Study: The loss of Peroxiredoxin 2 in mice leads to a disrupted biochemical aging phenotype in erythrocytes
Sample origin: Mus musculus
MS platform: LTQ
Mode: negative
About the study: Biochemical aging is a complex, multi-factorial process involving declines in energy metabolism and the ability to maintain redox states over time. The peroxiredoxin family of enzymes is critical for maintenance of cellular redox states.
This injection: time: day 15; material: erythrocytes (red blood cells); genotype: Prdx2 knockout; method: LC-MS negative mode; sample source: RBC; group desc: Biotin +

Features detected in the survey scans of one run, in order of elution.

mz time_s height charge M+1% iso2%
582.2 389 1.2e3 - - -
386.3 389 9.4e2 - - -
434.7 390 1.3e3 - - -
482.6 390 1.2e3 - - -
565.0 390 1.2e3 - - -
446.6 390 1.1e3 - - -
399.5 390 1.1e3 - - -
337.5 390 1.1e3 - - -
456.2 390 9.9e2 - - -
405.9 390 9.6e2 - - -
266.5 390 2.4e3 - - -
425.6 390 1.2e3 - - -
258.3 390 1.2e3 - - -
342.3 390 1.1e3 - - -
384.5 390 9.7e2 - - -
418.9 390 9.6e2 - - -
470.6 391 1.2e3 - - -
550.5 391 1.1e3 - - -
500.0 391 9.3e2 - - -
516.6 391 9.1e2 - - -
246.1 391 4.7e3 - - -
444.8 391 9.4e2 - - -
394.9 391 9.3e2 - - -
326.7 392 1.3e3 - - -
630.3 392 9.4e2 - - -
282.5 392 2.8e3 - - -
329.1 392 2.1e3 - - -
289.0 392 1.3e3 - - -
484.7 392 1.2e3 - - -
240.2 392 1.2e3 - - -
540.0 392 1.1e3 1 42 -
417.4 392 9.3e2 - - -
327.1 393 1.5e3 - - -
343.9 393 1.2e3 - - -
532.1 393 9.1e2 - - -
378.2 394 1.6e3 - - -
372.6 394 1.5e3 - - -
338.0 394 1.1e3 - - -
144.3 394 5.0e3 - - -
273.4 394 1.4e3 - - -
268.5 394 1.1e3 - - -
280.3 394 9.4e2 - - -
566.0 394 9.4e2 - - -
156.2 394 3.2e3 - - -
363.4 394 2.9e3 - - -
235.0 394 2.0e3 - - -
288.2 394 1.6e3 - - -
481.6 394 9.1e2 - - -
194.3 395 3.7e3 - - -
351.3 395 3.3e3 - - -
350.4 395 1.9e3 - - -
295.0 395 1.2e3 - - -
276.0 395 1.1e3 - - -
338.9 395 9.4e2 - - -
212.2 395 4.0e3 - - -
327.3 396 9.5e2 - - -
272.9 397 1.8e3 - - -
376.3 397 1.1e3 - - -
378.7 397 1.5e3 - - -
362.4 397 1.0e3 - - -
315.1 398 1.7e3 - - -
434.4 398 1.2e3 - - -
380.1 398 1.1e3 - - -
372.2 398 1.1e3 - - -
245.2 399 2.0e3 - - -
237.1 399 1.4e3 - - -
288.1 400 1.0e3 - - -
378.2 400 9.8e2 - - -
268.2 401 9.1e2 - - -
202.5 402 1.8e3 - - -
350.1 402 1.6e3 - - -
274.1 403 1.8e3 - - -
313.2 403 1.1e3 - - -
245.0 404 2.5e3 - - -
372.7 404 1.3e3 - - -
266.4 404 9.9e2 - - -
350.5 404 1.8e3 - - -
287.8 405 1.6e3 - - -
272.9 406 9.9e2 - - -
333.6 406 1.5e3 - - -
302.5 406 1.0e3 - - -
258.3 407 1.4e3 - - -
315.8 407 1.4e3 - - -
275.9 408 1.0e3 - - -
262.5 408 9.2e2 - - -
120.3 409 4.4e3 - - -
267.2 409 1.9e3 - - -
156.2 410 2.2e3 - - -
315.4 410 1.6e3 - - -
300.5 410 1.4e3 - - -
272.5 410 1.1e3 - - -
226.2 411 1.5e3 - - -
234.2 411 1.0e3 - - -
194.2 412 2.6e3 - - -
363.2 412 1.4e3 - - -
299.3 412 1.2e3 - - -
274.7 413 1.8e3 1 23 -
332.8 413 1.0e3 - - -
245.0 413 1.7e3 - - -
329.3 413 1.3e3 - - -
315.0 413 1.1e3 - - -
315.8 414 1.4e3 - - -
295.1 415 1.1e3 - - -
380.2 415 9.5e2 - - -
315.3 416 1.1e3 - - -
222.4 416 2.5e3 - - -
260.0 416 1.3e3 - - -
266.3 416 1.0e3 - - -
240.1 417 1.2e3 - - -
379.1 417 1.0e3 - - -
263.1 417 9.2e2 - - -
302.5 417 9.1e2 - - -
222.1 418 1.8e3 - - -
270.3 418 1.2e3 - - -
274.1 418 1.1e3 - - -
372.7 419 1.3e3 - - -
300.5 420 1.6e3 - - -
333.0 421 1.2e3 - - -
311.2 421 9.3e2 - - -
316.8 423 3.4e3 - - -
406.9 423 1.3e3 - - -
272.9 423 1.1e3 - - -
298.4 424 1.0e3 - - -
363.2 424 1.4e3 - - -
293.1 424 1.1e3 - - -
312.5 425 9.9e2 - - -
302.2 425 1.2e3 - - -
258.3 425 1.1e3 - - -
379.5 426 1.2e3 - - -
350.3 426 1.0e3 - - -
226.2 427 1.9e3 - - -
245.0 429 2.2e3 - - -
266.8 429 1.4e3 - - -
296.1 429 9.3e2 - - -
274.0 430 9.8e2 - - -
373.1 431 9.2e2 - - -
314.3 433 1.1e3 - - -
273.0 433 1.4e3 - - -
329.0 434 1.0e3 - - -
271.2 435 1.2e3 - - -
363.3 436 1.4e3 - - -
282.6 436 1.4e3 - - -
287.3 436 1.3e3 - - -
313.1 436 9.8e2 - - -
352.4 436 9.6e2 - - -
250.1 436 9.3e2 - - -
314.9 437 1.0e3 - - -
379.6 437 9.5e2 - - -
329.2 437 1.2e3 - - -
272.5 438 1.1e3 - - -
245.1 440 1.4e3 - - -
315.4 440 9.2e2 - - -
294.9 441 1.0e3 - - -
333.5 441 1.3e3 - - -
362.8 442 1.0e3 - - -
365.3 442 9.9e2 - - -
228.2 443 2.5e3 - - -
300.1 443 1.1e3 - - -
156.5 446 2.7e3 - - -
226.3 446 1.4e3 - - -
